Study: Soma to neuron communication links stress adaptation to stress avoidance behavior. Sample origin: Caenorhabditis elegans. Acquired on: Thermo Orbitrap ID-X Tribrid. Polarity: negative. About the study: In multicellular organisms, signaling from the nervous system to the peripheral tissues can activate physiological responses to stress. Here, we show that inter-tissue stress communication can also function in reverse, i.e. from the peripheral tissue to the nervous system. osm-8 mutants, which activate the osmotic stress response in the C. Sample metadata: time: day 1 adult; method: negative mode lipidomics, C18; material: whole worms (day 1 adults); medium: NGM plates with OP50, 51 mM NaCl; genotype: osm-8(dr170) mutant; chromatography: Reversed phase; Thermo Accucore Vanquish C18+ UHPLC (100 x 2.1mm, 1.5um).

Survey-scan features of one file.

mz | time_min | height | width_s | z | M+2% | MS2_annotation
293.248 | 4.72 | 2.5e5 | 8 | 1 | - |
495.172 | 4.77 | 7.6e5 | 17 | 1 | - |
423.384 | 4.82 | 4.6e5 | 47 | 1 | - |
287.113 | 4.82 | 3.3e5 | 87 | - | - | C13H19O7-
255.226 | 4.85 | 1.3e6 | 6 | - | - |
329.160 | 4.85 | 3.1e5 | 43 | 1 | - | C16H25O7-
255.244 | 4.85 | 3.0e5 | 9 | - | - |
387.202 | 4.85 | 2.4e5 | 177 | - | - | C19H31O8-
403.197 | 4.85 | 2.4e5 | 21 | - | - | C19H31O9-
431.193 | 4.85 | 2.4e5 | 11 | - | - |
461.239 | 4.85 | 2.3e5 | 14 | - | - |
357.191 | 4.85 | 2.3e5 | 157 | - | - | C18H29O7-
255.233 | 4.87 | 2.1e8 | 6 | 1 | 1 |
337.236 | 4.87 | 3.8e6 | 9 | 1 | - |
511.473 | 4.87 | 1.5e6 | 6 | 1 | - | C32H63O4-
419.239 | 4.87 | 6.0e5 | 9 | 1 | - |
273.098 | 4.87 | 5.1e5 | 17 | - | - | C12H17O7-
433.112 | 4.87 | 3.5e5 | 8 | - | - |
389.181 | 4.87 | 3.4e5 | 249 | - | - | C18H29O9-
430.113 | 4.87 | 2.4e5 | 6 | - | - |
407.192 | 4.87 | 2.3e5 | 14 | - | - |
489.343 | 4.95 | 3.0e5 | 9 | 1 | - |
281.249 | 4.98 | 2.7e7 | 8 | 1 | 2 |
363.251 | 4.98 | 7.5e5 | 8 | 1 | - | C20H36NaO4-
429.322 | 5.03 | 2.6e5 | 8 | 1 | - |
508.340 | 5.10 | 3.2e5 | 8 | 1 | - | LPE 20:0, C25H52NO7P [M-H]-
307.264 | 5.23 | 6.0e5 | 8 | 1 | - |
269.248 | 5.31 | 2.7e6 | 9 | 1 | - |
417.322 | 5.38 | 7.7e6 | 8 | 1 | 3 |
393.277 | 5.38 | 2.2e5 | 8 | - | - |
269.248 | 5.51 | 2.9e6 | 9 | 1 | - |
295.264 | 5.59 | 1.0e6 | 9 | 1 | - |
813.470 | 5.59 | 7.8e5 | 6 | 1 | 11 | PG 40:10, C46H71O10P [M-H]-
295.264 | 5.84 | 1.2e7 | 8 | 1 | 2 |
377.267 | 5.84 | 4.3e5 | 8 | - | - | C21H38NaO4-
443.247 | 6.04 | 1.5e7 | 9 | 1 | 9 |
506.243 | 6.04 | 4.1e5 | 9 | 1 | 11 |
479.224 | 6.04 | 3.7e5 | 9 | 1 | 47 |
525.250 | 6.04 | 2.5e5 | 11 | 1 | 20 |
858.527 | 6.09 | 4.5e5 | 9 | 1 | 14 | PC 38:9, C46H74NO8P [M+CH3COO]-
283.260 | 6.24 | 2.9e6 | 9 | - | - |
283.264 | 6.27 | 1.5e8 | 8 | 1 | 2 |
365.267 | 6.27 | 3.8e6 | 9 | 1 | 2 |
567.535 | 6.27 | 1.4e6 | 8 | 1 | - | C36H71O4-
447.270 | 6.27 | 6.5e5 | 9 | 1 | 9 |
589.517 | 6.27 | 4.0e5 | 8 | 1 | - | C36H70NaO4-
283.256 | 6.30 | 1.5e6 | 8 | 1 | - |
283.251 | 6.30 | 5.0e5 | 9 | 1 | - |
309.280 | 6.30 | 4.1e5 | 8 | 1 | - |
815.486 | 6.37 | 2.8e5 | 8 | 1 | - |
966.546 | 6.60 | 3.9e5 | 11 | 1 | 18 |
884.543 | 6.62 | 5.9e6 | 9 | 1 | 17 | PC 40:10, C48H76NO8P [M+CH3COO]-
538.411 | 6.67 | 4.3e6 | 8 | 1 | 8 |
620.414 | 6.67 | 2.7e5 | 8 | 1 | - |
791.486 | 6.67 | 2.3e5 | 8 | 1 | - | PG 38:7, C44H73O10P [M-H]-
564.344 | 6.80 | 4.2e6 | 9 | 1 | 7 |
346.177 | 6.80 | 1.6e6 | 9 | 1 | 1 |
517.266 | 6.80 | 5.3e5 | 11 | 1 | 11 |
845.506 | 6.80 | 2.9e5 | 9 | 1 | 15 |
563.235 | 6.95 | 2.3e5 | 9 | 1 | - |
860.543 | 7.05 | 2.0e6 | 9 | 1 | 15 | PC 38:8, C46H76NO8P [M+CH3COO]-
822.528 | 7.08 | 3.2e5 | 9 | 1 | 14 | PC 35:6, C43H74NO8P [M+CH3COO]-
297.280 | 7.15 | 7.0e5 | 12 | 1 | - |
563.235 | 7.21 | 4.8e5 | 12 | 1 | 11 |
848.543 | 7.21 | 3.3e5 | 11 | 1 | - | PC 37:7, C45H76NO8P [M+CH3COO]-
425.363 | 7.26 | 8.3e5 | 8 | 1 | - | C26H49O4-
779.486 | 7.28 | 4.2e5 | 8 | 1 | - | PG 37:6, C43H73O10P [M-H]-
886.559 | 7.31 | 2.2e6 | 11 | 1 | 18 | PC 40:9, C48H78NO8P [M+CH3COO]-
855.501 | 7.36 | 2.9e5 | 8 | 1 | - | PI 36:5, C45H77O13P [M-H]-
881.517 | 7.41 | 1.2e6 | 8 | 1 | 16 |
810.528 | 7.46 | 4.3e5 | 8 | 1 | 14 | PC 34:5, C42H74NO8P [M+CH3COO]-
409.311 | 7.51 | 7.6e5 | 8 | 1 | - |
836.543 | 7.64 | 8.4e5 | 14 | 1 | 16 | PC 36:6, C44H76NO8P [M+CH3COO]-
886.559 | 7.66 | 3.2e6 | 9 | 1 | 17 | PC 40:9, C48H78NO8P [M+CH3COO]-
968.562 | 7.69 | 2.9e5 | 9 | 1 | 20 |
793.501 | 7.81 | 6.8e5 | 8 | 1 | 13 | PG 38:6, C44H75O10P [M-H]-
944.562 | 8.02 | 3.0e5 | 14 | 1 | 16 |
862.559 | 8.04 | 3.3e6 | 12 | 1 | 17 | PC 38:7, C46H78NO8P [M+CH3COO]-
794.496 | 8.07 | 3.4e5 | 8 | 1 | - |
888.574 | 8.07 | 2.9e5 | 9 | 1 | - | PC 40:8, C48H80NO8P [M+CH3COO]-
824.544 | 8.09 | 1.5e6 | 9 | 1 | 15 | PC 35:5, C43H76NO8P [M+CH3COO]-
774.528 | 8.09 | 4.7e5 | 9 | 1 | 11 | PC 31:2, C39H74NO8P [M+CH3COO]-
337.311 | 8.12 | 5.8e5 | 8 | 1 | - |
820.512 | 8.14 | 2.8e5 | 8 | 1 | 16 |
311.295 | 8.17 | 3.3e6 | 9 | 1 | 2 |
812.544 | 8.17 | 2.8e5 | 12 | 1 | 14 |
869.517 | 8.25 | 4.5e5 | 8 | 1 | 14 | PI 37:5, C46H79O13P [M-H]-
437.400 | 8.25 | 2.8e5 | 8 | 1 | - |
382.332 | 8.30 | 3.3e5 | 9 | 1 | - |
970.577 | 8.47 | 2.5e5 | 12 | 1 | 19 |
888.574 | 8.50 | 2.6e6 | 12 | 1 | 17 | PC 40:8, C48H80NO8P [M+CH3COO]-
838.559 | 8.55 | 4.9e5 | 26 | 1 | 16 | PC 36:5, C44H78NO8P [M+CH3COO]-
800.544 | 8.58 | 4.2e5 | 14 | 1 | 14 | PC 33:3, C41H76NO8P [M+CH3COO]-
760.491 | 8.58 | 2.9e5 | 8 | 1 | - | PE 38:7, C43H72NO8P [M-H]-
566.442 | 8.60 | 2.7e6 | 8 | 1 | 7 |
895.533 | 8.60 | 1.1e6 | 8 | 1 | 16 |
808.512 | 8.73 | 2.8e5 | 8 | 1 | - |
864.574 | 8.83 | 9.3e5 | 9 | 1 | 18 | PC 38:6, C46H80NO8P [M+CH3COO]-
577.233 | 8.83 | 2.6e5 | 9 | 1 | 23 |
850.559 | 8.85 | 4.9e6 | 9 | 1 | 16 | PC 37:6, C45H78NO8P [M+CH3COO]-
932.562 | 8.85 | 3.4e5 | 12 | 1 | 15 |
888.575 | 8.91 | 5.1e5 | 9 | 1 | 19 | PC 40:8, C48H80NO8P [M+CH3COO]-
747.565 | 8.91 | 3.4e5 | 9 | 1 | - |
788.544 | 8.96 | 3.7e5 | 15 | - | - | PC 32:2, C40H76NO8P [M+CH3COO]-
807.517 | 9.08 | 6.5e5 | 8 | 1 | 23 | PG 39:6, C45H77O10P [M-H]-
828.562 | 9.16 | 9.9e5 | 9 | 1 | 13 |
814.559 | 9.18 | 7.4e5 | 11 | 1 | 13 | PC 34:3, C42H78NO8P [M+CH3COO]-
776.544 | 9.21 | 2.3e5 | 9 | 1 | - |
883.533 | 9.24 | 4.1e6 | 8 | 1 | 17 |
965.536 | 9.24 | 2.8e5 | 8 | 1 | - |
453.395 | 9.26 | 2.4e5 | 9 | 1 | - |
325.311 | 9.31 | 9.9e5 | 11 | 1 | - |
788.544 | 9.34 | 6.7e5 | 9 | 1 | 11 | PC 32:2, C40H76NO8P [M+CH3COO]-
890.590 | 9.36 | 6.0e5 | 9 | 1 | 15 | PC 40:7, C48H82NO8P [M+CH3COO]-
838.559 | 9.44 | 1.4e6 | 9 | 1 | - | PC 36:5, C44H78NO8P [M+CH3COO]-
826.559 | 9.44 | 1.3e6 | 11 | 1 | - |
259.118 | 9.46 | 6.0e5 | 985 | - | - | C12H19O6-
748.491 | 9.46 | 3.5e5 | 8 | 1 | - | PE 37:6, C42H72NO8P [M-H]-
745.502 | 9.46 | 2.7e5 | 9 | 1 | - | PG 34:2, C40H75O10P [M-H]-
864.574 | 9.54 | 6.6e6 | 11 | 1 | 16 | PC 38:6, C46H80NO8P [M+CH3COO]-
946.577 | 9.54 | 4.0e5 | 12 | 1 | 15 |
814.559 | 9.57 | 5.8e5 | 11 | 1 | 13 | PC 34:3, C42H78NO8P [M+CH3COO]-
840.575 | 9.67 | 9.8e5 | 17 | 1 | 14 | C46H83NO10P-
792.517 | 9.67 | 3.7e5 | 8 | 1 | - |
740.546 | 9.69 | 9.5e6 | 9 | 1 | 11 |
739.539 | 9.69 | 6.9e5 | 8 | - | - |
822.548 | 9.69 | 3.9e5 | 9 | 1 | 14 |
802.559 | 9.72 | 7.3e5 | 11 | 1 | 12 | PC 33:2, C41H78NO8P [M+CH3COO]-
852.575 | 9.74 | 1.3e6 | 11 | 1 | 15 | PC 37:5, C45H80NO8P [M+CH3COO]-
776.544 | 9.82 | 4.2e5 | 11 | 1 | - | PC 31:1, C39H76NO8P [M+CH3COO]-
890.590 | 9.90 | 8.0e5 | 12 | 1 | 20 | PC 40:7, C48H82NO8P [M+CH3COO]-
736.491 | 10.07 | 3.1e6 | 9 | 1 | 14 |
802.559 | 10.07 | 2.2e6 | 11 | 1 | 13 | PC 33:2, C41H78NO8P [M+CH3COO]-
822.528 | 10.10 | 5.3e5 | 9 | 1 | 17 |
756.517 | 10.10 | 2.4e5 | 9 | 1 | - |
585.328 | 10.15 | 1.5e7 | 9 | 1 | 11 |
762.507 | 10.15 | 2.8e6 | 9 | 1 | 14 |
840.574 | 10.15 | 1.3e6 | 9 | 1 | 15 |
759.517 | 10.15 | 6.3e5 | 9 | 1 | - | PG 35:2, C41H77O10P [M-H]-
648.324 | 10.15 | 5.3e5 | 11 | 1 | 13 |
844.510 | 10.15 | 2.3e5 | 8 | 1 | - |
852.574 | 10.25 | 1.6e6 | 12 | 1 | 18 | PC 37:5, C45H80NO8P [M+CH3COO]-
828.575 | 10.28 | 8.1e5 | 12 | 1 | 18 | PC 35:3, C43H80NO8P [M+CH3COO]-
719.488 | 10.28 | 7.2e5 | 11 | 1 | 14 |
750.507 | 10.30 | 2.3e5 | 12 | 1 | - | PE 37:5, C42H74NO8P [M-H]-
866.590 | 10.43 | 1.8e6 | 12 | 1 | 15 | PC 38:5, C46H82NO8P [M+CH3COO]-
674.476 | 10.48 | 3.4e5 | 9 | 1 | - | PE 31:1, C36H70NO8P [M-H]-
786.528 | 10.53 | 3.2e5 | 9 | 1 | 23 |
339.326 | 10.58 | 1.5e6 | 9 | 1 | - |
910.578 | 10.58 | 2.3e5 | 14 | 1 | - |
828.575 | 10.61 | 3.9e6 | 11 | 1 | 14 |
790.559 | 10.61 | 1.3e6 | 14 | 1 | 12 | PC 32:1, C40H78NO8P [M+CH3COO]-
852.574 | 10.61 | 4.4e5 | 11 | 1 | - | PC 37:5, C45H80NO8P [M+CH3COO]-
885.548 | 10.61 | 2.9e5 | 9 | 1 | 19 |
796.652 | 10.66 | 4.7e6 | 9 | 1 | 12 |
878.655 | 10.68 | 2.3e5 | 12 | 1 | 19 |
712.492 | 10.71 | 5.2e5 | 9 | 1 | - | PE 34:3, C39H72NO8P [M-H]-
700.491 | 10.76 | 4.6e5 | 9 | 1 | 11 | PE 33:2, C38H72NO8P [M-H]-
744.518 | 10.76 | 2.6e5 | 12 | 1 | 14 |
738.507 | 10.78 | 5.2e5 | 8 | 1 | 10 | PE 36:4, C41H74NO8P [M-H]-
770.533 | 10.78 | 2.8e5 | 9 | 1 | - |
816.575 | 10.84 | 1.5e6 | 9 | 1 | 15 | PC 34:2, C42H80NO8P [M+CH3COO]-
773.533 | 10.84 | 4.0e5 | 9 | - | - | PG 36:2, C42H79O10P [M-H]-
892.606 | 10.86 | 3.4e5 | 9 | 1 | 17 | PC 40:6, C48H84NO8P [M+CH3COO]-
750.507 | 10.89 | 2.1e6 | 9 | 1 | 14 |
832.510 | 10.91 | 2.5e5 | 9 | 1 | - |
373.186 | 10.96 | 3.4e5 | 1003 | - | - | C18H29O8-
700.323 | 10.99 | 2.8e5 | 14 | 1 | - |
433.207 | 10.99 | 2.5e5 | 620 | 1 | - | C20H33O10-
866.590 | 11.01 | 1.0e6 | 11 | 1 | 16 | PC 38:5, C46H82NO8P [M+CH3COO]-
878.590 | 11.09 | 6.1e6 | 9 | 1 | 16 | PC 39:6, C47H82NO8P [M+CH3COO]-
960.593 | 11.11 | 4.2e5 | 12 | 1 | 23 |
764.523 | 11.11 | 3.3e5 | 9 | 1 | - | PE 38:5, C43H76NO8P [M-H]-
664.396 | 11.17 | 2.3e5 | 9 | 1 | - |
774.528 | 11.22 | 3.2e5 | 12 | 1 | - |
800.543 | 11.24 | 3.6e5 | 9 | 1 | - |
816.575 | 11.27 | 1.7e6 | 9 | 1 | 16 | PC 34:2, C42H80NO8P [M+CH3COO]-
854.590 | 11.27 | 1.3e6 | 12 | 1 | 17 | PC 37:4, C45H82NO8P [M+CH3COO]-
750.507 | 11.29 | 2.2e6 | 9 | 1 | 13 | PE 37:5, C42H74NO8P [M-H]-
726.507 | 11.29 | 4.4e5 | 11 | 1 | - | PE 35:3, C40H74NO8P [M-H]-
688.491 | 11.32 | 7.3e5 | 18 | 1 | 12 |
842.590 | 11.37 | 3.7e6 | 11 | 1 | 14 |
924.593 | 11.37 | 2.9e5 | 12 | 1 | 15 |
804.575 | 11.39 | 9.1e5 | 12 | 1 | 15 |
714.507 | 11.52 | 3.9e5 | 9 | 1 | - | PE 34:2, C39H74NO8P [M-H]-
816.575 | 11.57 | 6.5e6 | 11 | 1 | 13 | PC 34:2, C42H80NO8P [M+CH3COO]-
898.578 | 11.60 | 4.4e5 | 12 | 1 | 18 |
738.507 | 11.65 | 6.0e5 | 9 | 1 | 12 | PE 36:4, C41H74NO8P [M-H]-
773.533 | 11.67 | 2.5e5 | 9 | 1 | 22 |
764.522 | 11.72 | 5.2e5 | 9 | 1 | 13 | PE 38:5, C43H76NO8P [M-H]-
854.590 | 11.75 | 8.3e5 | 9 | 1 | 16 | PC 37:4, C45H82NO8P [M+CH3COO]-
657.567 | 11.78 | 1.0e6 | 8 | 1 | 11 |
776.522 | 11.78 | 6.0e5 | 9 | 1 | 12 | PE 39:6, C44H76NO8P [M-H]-
671.546 | 11.83 | 8.8e5 | 9 | 1 | 10 |
811.619 | 11.85 | 1.5e7 | 11 | 1 | 12 |
810.612 | 11.88 | 9.7e5 | 11 | - | - |
866.590 | 11.88 | 4.1e5 | 11 | 1 | - | PC 38:5, C46H82NO8P [M+CH3COO]-
752.522 | 11.88 | 3.0e5 | 12 | 1 | - | PE 37:4, C42H76NO8P [M-H]-
893.622 | 11.90 | 4.3e5 | 15 | 1 | - |
721.504 | 11.93 | 4.0e5 | 11 | 1 | 13 |
353.342 | 11.95 | 6.8e5 | 12 | 1 | - |
726.507 | 11.98 | 2.7e5 | 8 | 1 | - |
714.507 | 12.00 | 1.2e6 | 9 | 1 | 11 | PE 34:2, C39H74NO8P [M-H]-
868.606 | 12.03 | 1.3e6 | 12 | 1 | 17 | PC 38:4, C46H84NO8P [M+CH3COO]-
676.492 | 12.03 | 3.2e5 | 8 | 1 | - | PE 31:0, C36H72NO8P [M-H]-
740.523 | 12.08 | 1.4e6 | 9 | 1 | 11 | PE 36:3, C41H76NO8P [M-H]-
880.606 | 12.08 | 1.4e6 | 11 | 1 | 17 | PC 39:5, C47H84NO8P [M+CH3COO]-
800.544 | 12.08 | 2.7e5 | 11 | 1 | - |
702.507 | 12.11 | 3.8e5 | 11 | 1 | - |
582.510 | 12.13 | 4.3e5 | 9 | 1 | - | C35H68NO5-
804.575 | 12.28 | 8.3e5 | 11 | 1 | 15 |
714.507 | 12.31 | 1.8e6 | 9 | 1 | 13 |
784.549 | 12.36 | 3.6e5 | 11 | 1 | 14 |
758.533 | 12.36 | 2.4e5 | 11 | 1 | - |
830.590 | 12.38 | 7.9e6 | 12 | 1 | 14 | PC 35:2, C43H82NO8P [M+CH3COO]-
912.593 | 12.38 | 4.5e5 | 15 | 1 | 16 |
671.546 | 12.41 | 6.2e5 | 9 | 1 | 9 |
787.548 | 12.41 | 3.3e5 | 9 | 1 | - | C43H81O10P [M-H]-
754.539 | 12.46 | 2.4e5 | 9 | 1 | - |
752.523 | 12.51 | 6.5e5 | 9 | 1 | - | PE 37:4, C42H76NO8P [M-H]-
313.078 | 12.51 | 2.3e5 | 9 | - | - |
697.504 | 12.54 | 2.4e5 | 12 | 1 | - |
764.523 | 12.59 | 4.9e6 | 9 | 1 | 14 |
709.551 | 12.59 | 8.1e5 | 9 | 1 | 10 |
846.525 | 12.59 | 3.7e5 | 9 | 1 | 16 |
817.640 | 12.64 | 4.4e5 | 9 | 1 | 18 |
740.523 | 12.69 | 4.9e5 | 9 | 1 | 11 | PE 36:3, C41H76NO8P [M-H]-
880.606 | 12.71 | 1.5e6 | 9 | 1 | 17 | PC 39:5, C47H84NO8P [M+CH3COO]-
702.507 | 12.74 | 4.3e5 | 14 | 1 | 10 |
766.539 | 12.76 | 4.2e5 | 9 | 1 | 13 |
778.538 | 12.79 | 3.3e5 | 9 | 1 | - | PE 39:5, C44H78NO8P [M-H]-
814.559 | 12.84 | 5.1e5 | 9 | 1 | 12 |
788.544 | 12.84 | 3.2e5 | 11 | 1 | 16 |
728.523 | 12.87 | 9.7e5 | 11 | - | - | PE 35:2, C40H76NO8P [M-H]-
687.577 | 12.92 | 8.3e5 | 9 | 1 | 11 |
756.554 | 12.92 | 3.8e5 | 9 | 1 | 10 | C42H80NO8P [M-H]-
752.523 | 12.94 | 4.8e5 | 9 | 1 | - | PE 37:4, C42H76NO8P [M-H]-
367.358 | 12.94 | 2.3e5 | 9 | 1 | - |
784.548 | 12.99 | 4.5e5 | 9 | 1 | 11 |
702.507 | 13.04 | 2.0e6 | 9 | 1 | 9 | PE 33:1, C38H74NO8P [M-H]-
856.606 | 13.07 | 2.3e6 | 9 | 1 | 16 | PC 37:3, C45H84NO8P [M+CH3COO]-
772.549 | 13.09 | 2.6e5 | 11 | 1 | - |
596.525 | 13.09 | 2.3e5 | 8 | 1 | - | C34H67NO3 [M+CH3COO]-
728.523 | 13.12 | 2.5e6 | 11 | 1 | 12 |
818.590 | 13.12 | 1.6e6 | 14 | 1 | 14 |
723.520 | 13.12 | 2.8e5 | 17 | 1 | 19 |
775.548 | 13.17 | 2.4e6 | 11 | 1 | 13 | PG 36:1, C42H81O10P [M-H]-
844.606 | 13.20 | 3.8e6 | 12 | 1 | 14 | PC 36:2, C44H84NO8P [M+CH3COO]-
926.609 | 13.20 | 2.8e5 | 17 | 1 | 18 |
740.523 | 13.32 | 5.2e5 | 9 | 1 | - | PE 36:3, C41H76NO8P [M-H]-
367.358 | 13.42 | 9.4e5 | 9 | 1 | - |
786.564 | 13.45 | 5.2e5 | 9 | 1 | 14 |
778.538 | 13.48 | 3.4e5 | 9 | 1 | - | PE 39:5, C44H78NO8P [M-H]-
495.478 | 13.50 | 2.8e5 | 9 | 1 | - |
772.549 | 13.53 | 2.4e5 | 11 | 1 | - |
754.538 | 13.58 | 4.1e5 | 9 | 1 | - | PE 37:3, C42H78NO8P [M-H]-
766.538 | 13.60 | 7.3e5 | 9 | 1 | 12 |
802.559 | 13.60 | 4.2e5 | 11 | 1 | 13 |
818.590 | 13.63 | 3.9e5 | 11 | 1 | 15 |
776.580 | 13.65 | 3.5e5 | 11 | 1 | 12 |
870.621 | 13.65 | 3.4e5 | 11 | 1 | 16 | PC 38:3, C46H86NO8P [M+CH3COO]-
685.504 | 13.73 | 3.4e5 | 11 | 1 | - |
882.621 | 13.75 | 1.5e6 | 11 | 1 | 16 | PC 39:4, C47H86NO8P [M+CH3COO]-
748.527 | 13.81 | 2.3e6 | 9 | 1 | 12 | C43H75NO7P-
754.538 | 13.81 | 9.2e5 | 8 | 1 | 13 | PE 37:3, C42H78NO8P [M-H]-
770.569 | 13.86 | 3.9e5 | 9 | 1 | 15 | C43H82NO8P [M-H]-
716.523 | 13.88 | 3.4e6 | 12 | 1 | 11 | PE 34:1, C39H76NO8P [M-H]-
778.538 | 13.88 | 5.0e5 | 9 | 1 | 14 | PE 39:5, C44H78NO8P [M-H]-
742.538 | 13.91 | 3.9e6 | 11 | 1 | 10 |
824.541 | 13.91 | 2.7e5 | 11 | 1 | - |
798.526 | 13.91 | 2.6e5 | 12 | 1 | - |
832.606 | 13.98 | 9.7e5 | 11 | 1 | 15 |
772.549 | 13.98 | 3.4e5 | 11 | 1 | - |
302.165 | 14.06 | 2.6e5 | 12 | 1 | - |
844.606 | 14.09 | 6.6e6 | 9 | 1 | 14 | PC 36:2, C44H84NO8P [M+CH3COO]-
301.166 | 14.09 | 3.9e6 | 12 | 1 | 6 |
361.187 | 14.09 | 6.3e5 | 15 | 1 | 7 | C17H29O8-
926.609 | 14.09 | 4.4e5 | 11 | 1 | 20 |
727.409 | 14.09 | 3.2e5 | 12 | 1 | 27 |
756.554 | 14.19 | 1.3e6 | 9 | 1 | 13 |
766.538 | 14.21 | 1.1e6 | 8 | 1 | 12 |
750.543 | 14.24 | 1.2e6 | 8 | 1 | 12 | C43H78NO7P [M-H]-
782.556 | 14.26 | 8.4e5 | 12 | 1 | 11 |
833.638 | 14.29 | 1.5e6 | 9 | 1 | 14 |
716.523 | 14.31 | 1.6e6 | 9 | 1 | 11 | PE 34:1, C39H76NO8P [M-H]-
800.580 | 14.31 | 6.2e5 | 9 | 1 | 17 | C44H84NO9P [M-H]-
685.598 | 14.34 | 3.0e5 | 6 | 1 | - |
699.577 | 14.36 | 3.0e6 | 8 | 1 | 12 |
832.606 | 14.36 | 6.0e5 | 14 | 1 | - |
774.564 | 14.36 | 5.9e5 | 9 | 1 | 13 |
858.621 | 14.36 | 5.2e5 | 21 | 1 | - | PC 37:2, C45H86NO8P [M+CH3COO]-
780.554 | 14.42 | 4.8e5 | 9 | 1 | - |
699.520 | 14.47 | 8.7e5 | 11 | 1 | 11 |
724.528 | 14.47 | 3.7e5 | 9 | 1 | - |
712.528 | 14.52 | 4.1e5 | 12 | 1 | - |
824.541 | 14.52 | 3.0e5 | 8 | 1 | - |
758.570 | 14.54 | 1.3e6 | 9 | 1 | 13 |
704.523 | 14.54 | 6.2e5 | 9 | 1 | - | PE 33:0, C38H76NO8P [M-H]-
786.564 | 14.59 | 3.2e6 | 8 | 1 | 13 |
730.538 | 14.59 | 2.7e6 | 8 | 1 | 11 |
865.664 | 14.59 | 8.6e5 | 9 | 1 | 19 |
761.569 | 14.59 | 4.9e5 | 9 | 1 | 16 |
812.541 | 14.59 | 2.4e5 | 8 | 1 | - |
750.543 | 14.69 | 8.0e5 | 8 | 1 | 11 | C43H78NO7P [M-H]-
742.538 | 14.72 | 3.3e6 | 9 | 1 | 14 |
832.606 | 14.72 | 8.7e5 | 12 | 1 | 13 | PC 35:1, C43H84NO8P [M+CH3COO]-
381.373 | 14.72 | 8.6e5 | 8 | 1 | - |
858.621 | 14.74 | 9.6e6 | 11 | 1 | 15 | PC 37:2, C45H86NO8P [M+CH3COO]-
940.624 | 14.74 | 5.3e5 | 12 | 1 | 17 |
605.478 | 14.74 | 5.2e5 | 9 | 1 | - |
610.541 | 14.77 | 2.5e5 | 8 | - | - | C35H69NO3 [M+CH3COO]-
688.527 | 14.82 | 2.8e5 | 8 | 1 | - | C38H75NO7P-
714.543 | 14.87 | 7.8e5 | 14 | 1 | - | C40H78NO7P [M-H]-
699.577 | 14.87 | 4.7e5 | 8 | 1 | - |
572.432 | 14.87 | 2.7e5 | 8 | 1 | - |
762.543 | 14.90 | 2.9e5 | 6 | 1 | - | C44H78NO7P [M-H]-
730.538 | 14.95 | 2.4e6 | 11 | 1 | 11 |
788.580 | 14.95 | 2.2e6 | 8 | 1 | 12 |
792.554 | 14.95 | 5.4e5 | 9 | 1 | 15 | PE 40:5, C45H80NO8P [M-H]-
595.542 | 14.97 | 9.3e5 | 9 | 1 | 9 | C36H71N2O4-
776.580 | 14.97 | 5.0e5 | 8 | 1 | 11 |
845.671 | 14.97 | 3.8e5 | 8 | 1 | 14 |
816.575 | 14.97 | 2.5e5 | 9 | 1 | - | C44H83NO10P-
726.544 | 15.00 | 7.3e5 | 9 | 1 | 12 | C41H77NO7P-
768.554 | 15.05 | 1.4e6 | 8 | 1 | 13 |
752.559 | 15.08 | 5.8e5 | 8 | 1 | 12 |
817.643 | 15.08 | 5.6e5 | 9 | 1 | 13 | C45H90N2O8P-
872.637 | 15.10 | 6.0e5 | 9 | 1 | 19 | PC 38:2, C46H88NO8P [M+CH3COO]-
700.528 | 15.10 | 5.9e5 | 9 | - | - | C39H76NO7P [M-H]-
884.637 | 15.10 | 4.8e5 | 9 | 1 | 18 | PC 39:3, C47H88NO8P [M+CH3COO]-
750.543 | 15.18 | 1.7e6 | 8 | 1 | - | C43H77NO7P-
740.559 | 15.20 | 1.3e6 | 8 | 1 | 12 |
715.609 | 15.23 | 1.1e6 | 8 | 1 | 10 |
742.538 | 15.25 | 4.6e5 | 8 | 1 | - |
756.554 | 15.28 | 7.4e6 | 8 | 1 | 12 |
728.559 | 15.28 | 1.0e6 | 9 | 1 | - | C41H80NO7P [M-H]-
838.556 | 15.28 | 2.8e5 | 11 | 1 | - |
847.653 | 15.30 | 5.9e6 | 9 | 1 | 16 |
730.539 | 15.30 | 4.8e6 | 9 | 1 | 12 | PE 35:1, C40H78NO8P [M-H]-
830.635 | 15.30 | 1.1e6 | 8 | 1 | 12 | C44H85NO9 [M+CH3COO]-
613.486 | 15.30 | 4.6e5 | 8 | 1 | - |
571.494 | 15.30 | 3.9e5 | 8 | 1 | - |
846.621 | 15.33 | 1.6e6 | 11 | 1 | 16 | PC 36:1, C44H86NO8P [M+CH3COO]-
700.528 | 15.33 | 4.0e5 | 8 | 1 | - | C39H76NO7P [M-H]-
929.656 | 15.33 | 3.0e5 | 14 | 1 | 24 |
812.541 | 15.33 | 2.3e5 | 9 | 1 | - |
687.520 | 15.40 | 2.6e5 | 8 | - | - |
702.543 | 15.43 | 1.8e6 | 8 | 1 | 10 | C39H77NO7P-
715.575 | 15.43 | 3.3e5 | 9 | 1 | - |
726.544 | 15.46 | 6.8e6 | 8 | 1 | 12 | C41H78NO7P [M-H]-
395.389 | 15.46 | 7.9e5 | 8 | 1 | - |
808.546 | 15.46 | 4.4e5 | 8 | 1 | - |
800.580 | 15.46 | 3.7e5 | 9 | 1 | - | C44H84NO9P [M-H]-
752.559 | 15.51 | 7.4e5 | 8 | 1 | 16 |
862.661 | 15.53 | 8.8e5 | 8 | 1 | 16 | C47H92NO12-
872.637 | 15.53 | 8.0e5 | 17 | 1 | - | PC 38:2, C46H88NO8P [M+CH3COO]-
688.528 | 15.53 | 5.6e5 | 8 | 1 | - | C38H76NO7P [M-H]-
879.680 | 15.53 | 3.2e5 | 8 | 1 | - |
782.569 | 15.58 | 2.5e5 | 8 | 1 | - |
745.586 | 15.61 | 7.5e5 | 9 | 1 | 12 | C41H82N2O7P-
702.543 | 15.63 | 8.2e5 | 9 | 1 | - | C39H78NO7P [M-H]-
846.621 | 15.63 | 5.2e5 | 9 | 1 | - | PC 36:1, C44H86NO8P [M+CH3COO]-
772.585 | 15.66 | 3.0e5 | 6 | 1 | - |
800.580 | 15.71 | 3.2e5 | 8 | 1 | - |
713.535 | 15.74 | 1.3e6 | 8 | - | - |
967.695 | 15.74 | 3.6e5 | 8 | 1 | - |
728.559 | 15.76 | 1.1e7 | 8 | 1 | 11 | C41H80NO7P [M-H]-
810.562 | 15.76 | 6.6e5 | 9 | 1 | 14 |
741.319 | 15.76 | 6.3e5 | 8 | 1 | - |
738.345 | 15.76 | 6.0e5 | 6 | 1 | - |
770.569 | 15.76 | 3.2e5 | 8 | 1 | - | PE 38:2, C43H82NO8P [M-H]-
1458.127 | 15.76 | 2.3e5 | 6 | 1 | - | C82H159N2O14P2-
395.389 | 15.79 | 1.4e6 | 8 | 1 | - |
744.554 | 15.81 | 8.7e6 | 8 | 1 | 11 |
690.543 | 15.81 | 7.5e5 | 8 | 1 | - | C38H77NO7P-
654.567 | 15.81 | 6.9e5 | 8 | 1 | - | C39H76NO6-
826.557 | 15.81 | 5.4e5 | 8 | 1 | - |
740.559 | 15.81 | 4.4e5 | 8 | 1 | - | C42H79NO7P-
594.546 | 15.81 | 2.5e5 | 9 | - | - | C37H72NO4-
714.543 | 15.84 | 3.4e6 | 8 | 1 | 11 | C40H78NO7P [M-H]-
861.668 | 15.84 | 2.8e5 | 9 | 1 | - | C47H94N2O9P-
752.559 | 15.86 | 2.3e6 | 8 | 1 | 11 | C43H79NO7P-
699.541 | 15.86 | 1.5e6 | 9 | 1 | 12 |
872.637 | 15.91 | 4.7e6 | 9 | 1 | 16 | PC 38:2, C46H88NO8P [M+CH3COO]-
954.640 | 15.91 | 3.4e5 | 9 | 1 | 16 |
686.593 | 15.94 | 7.1e5 | 8 | 1 | - | C38H77NO5 [M+CH3COO]-
626.572 | 15.94 | 3.4e5 | 8 | - | - | C38H76NO5-
831.659 | 15.96 | 2.7e6 | 9 | 1 | 15 |
802.596 | 15.96 | 4.5e5 | 8 | 1 | 10 |
913.661 | 15.96 | 2.7e5 | 9 | 1 | - |
681.603 | 15.99 | 2.4e5 | 6 | - | - |
695.582 | 16.01 | 1.5e6 | 8 | 1 | 10 | C42H79O7-
742.574 | 16.04 | 4.4e5 | 8 | 1 | - |
770.569 | 16.07 | 5.8e5 | 8 | - | - | PE 38:2, C43H82NO8P [M-H]-
744.554 | 16.09 | 1.6e6 | 9 | - | - |
713.629 | 16.09 | 3.5e5 | 6 | 1 | - |
844.651 | 16.12 | 7.7e6 | 8 | 1 | 15 | C47H90NO11-
716.560 | 16.12 | 3.2e6 | 11 | 1 | 12 |
861.669 | 16.12 | 1.8e6 | 11 | 1 | 16 | C47H94N2O9P-
727.609 | 16.12 | 1.6e6 | 6 | 1 | 13 |
